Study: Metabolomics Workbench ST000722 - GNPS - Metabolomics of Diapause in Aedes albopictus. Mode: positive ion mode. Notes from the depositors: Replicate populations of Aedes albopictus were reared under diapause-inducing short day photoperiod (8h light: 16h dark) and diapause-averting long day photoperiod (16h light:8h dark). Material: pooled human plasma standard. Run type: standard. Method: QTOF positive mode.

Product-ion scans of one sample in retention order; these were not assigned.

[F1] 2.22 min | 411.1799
57.071 (Intensität 2.5), 133.066 (Intensität 44.8), 135.080 (Intensität 2.5), 163.117 (Intensität 4.1), 184.071 (Intensität 2.9), 193.164 (Intensität 6.0), 213.082 (Intensität 3.2), 243.104 (Intensität 5.1), 261.133 (Intensität 3.5), 295.189 (Intensität 9.3), 310.170 (Intensität 38.1), 351.197 (Intensität 20.3), 351.229 (Intensität 8.1), 351.236 (Intensität 4.1), 351.256 (Intensität 6.1), 370.204 (Intensität 2.1), 393.285 (Intensität 31.1), 411.183 (Intensität 100.0)

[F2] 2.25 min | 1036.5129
119.084 (Intensität 4.4), 253.155 (Intensität 2.6), 263.131 (Intensität 3.7), 397.202 (Intensität 6.3), 411.182 (Intensität 2.3), 506.253 (Intensität 3.3), 506.362 (Intensität 9.0), 518.297 (Intensität 3.0), 531.276 (Intensität 100.0), 532.280 (Intensität 2.4), 544.341 (Intensität 2.0), 546.341 (Intensität 2.2), 546.364 (Intensität 2.9), 547.254 (Intensität 2.4), 547.281 (Intensität 8.1), 547.366 (Intensität 3.8), 548.299 (Intensität 62.7), 1036.511 (Intensität 64.0)

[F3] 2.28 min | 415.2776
119.084 (Intensität 3.9), 295.194 (Intensität 100.0), 296.198 (Intensität 2.6), 313.204 (Intensität 3.3), 355.215 (Intensität 20.6), 415.282 (Intensität 23.2)

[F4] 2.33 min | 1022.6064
487.283 (Intensität 4.4), 492.343 (Intensität 100.0), 530.362 (Intensität 3.7), 546.351 (Intensität 33.5), 547.353 (Intensität 10.4), 548.357 (Intensität 5.7), 1022.610 (Intensität 32.0)

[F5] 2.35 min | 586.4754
89.059 (Intensität 2.3), 133.086 (Intensität 2.6), 271.221 (Intensität 2.2), 279.233 (Intensität 3.8), 281.249 (Intensität 6.5), 289.240 (Intensität 3.0), 297.241 (Intensität 2.1), 299.261 (Intensität 2.4), 317.270 (Intensität 7.0), 371.225 (Intensität 4.7), 372.231 (Intensität 8.8), 373.234 (Intensität 11.0), 515.442 (Intensität 4.3), 533.460 (Intensität 5.7), 551.462 (Intensität 3.2), 551.486 (Intensität 3.1), 569.470 (Intensität 11.9), 586.476 (Intensität 100.0)

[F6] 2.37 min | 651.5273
59.062 (Intensität 10.5), 184.073 (Intensität 42.9), 185.076 (Intensität 7.2), 593.472 (Intensität 2.4), 615.475 (Intensität 1.4), 649.380 (Intensität 2.3), 651.531 (Intensität 100.0)

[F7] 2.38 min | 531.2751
104.106 (Intensität 0.9), 119.085 (Intensität 41.0), 133.064 (Intensität 8.9), 135.079 (Intensität 1.4), 217.122 (Intensität 0.9), 235.148 (Intensität 3.1), 243.102 (Intensität 1.9), 261.107 (Intensität 0.9), 263.129 (Intensität 6.9), 279.120 (Intensität 2.1), 307.116 (Intensität 3.9), 342.306 (Intensität 1.8), 397.201 (Intensität 8.9), 411.178 (Intensität 6.0), 471.308 (Intensität 1.6), 472.297 (Intensität 11.9), 529.589 (Intensität 1.0), 531.273 (Intensität 100.0)

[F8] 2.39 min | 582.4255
184.072 (Intensität 15.2), 506.362 (Intensität 5.1), 524.370 (Intensität 100.0), 582.421 (Intensität 18.2)

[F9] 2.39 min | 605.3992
301.139 (Intensität 6.4), 321.212 (Intensität 0.6), 322.214 (Intensität 1.0), 323.210 (Intensität 1.0), 327.226 (Intensität 11.9), 488.275 (Intensität 2.0), 545.356 (Intensität 0.5), 546.347 (Intensität 1.3), 547.316 (Intensität 0.5), 547.358 (Intensität 5.6), 587.415 (Intensität 0.6), 605.398 (Intensität 100.0)

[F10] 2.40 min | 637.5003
184.069 (Intensität 5.7), 321.205 (Intensität 3.6), 342.096 (Intensität 0.8), 359.213 (Intensität 1.6), 457.103 (Intensität 0.5), 546.350 (Intensität 0.9), 577.284 (Intensität 2.7), 577.378 (Intensität 1.7), 577.431 (Intensität 1.6), 577.454 (Intensität 1.4), 581.232 (Intensität 1.4), 602.490 (Intensität 0.8), 617.459 (Intensität 0.8), 617.490 (Intensität 1.2), 620.397 (Intensität 0.8), 635.379 (Intensität 1.4), 637.499 (Intensität 100.0)

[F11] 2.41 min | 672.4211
133.084 (Intensität 2.4), 177.111 (Intensität 1.6), 184.072 (Intensität 5.6), 415.257 (Intensität 0.7), 459.280 (Intensität 8.1), 467.368 (Intensität 1.2), 489.355 (Intensität 14.6), 518.998 (Intensität 0.6), 524.388 (Intensität 1.1), 547.028 (Intensität 1.3), 559.046 (Intensität 0.9), 577.066 (Intensität 0.7), 613.348 (Intensität 22.0), 655.303 (Intensität 0.8), 655.496 (Intensität 3.4), 655.526 (Intensität 0.8), 670.298 (Intensität 0.7), 672.418 (Intensität 100.0)

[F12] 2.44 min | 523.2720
59.063 (Intensität 10.1), 104.105 (Intensität 6.4), 184.072 (Intensität 37.9), 185.075 (Intensität 7.4), 345.272 (Intensität 5.6), 403.210 (Intensität 37.0), 445.393 (Intensität 4.0), 463.219 (Intensität 7.3), 463.238 (Intensität 5.9), 463.310 (Intensität 6.5), 469.411 (Intensität 11.2), 487.388 (Intensität 4.1), 487.422 (Intensität 10.4), 505.343 (Intensität 10.8), 505.423 (Intensität 57.0), 506.367 (Intensität 8.9), 506.418 (Intensität 3.8), 523.274 (Intensität 100.0)
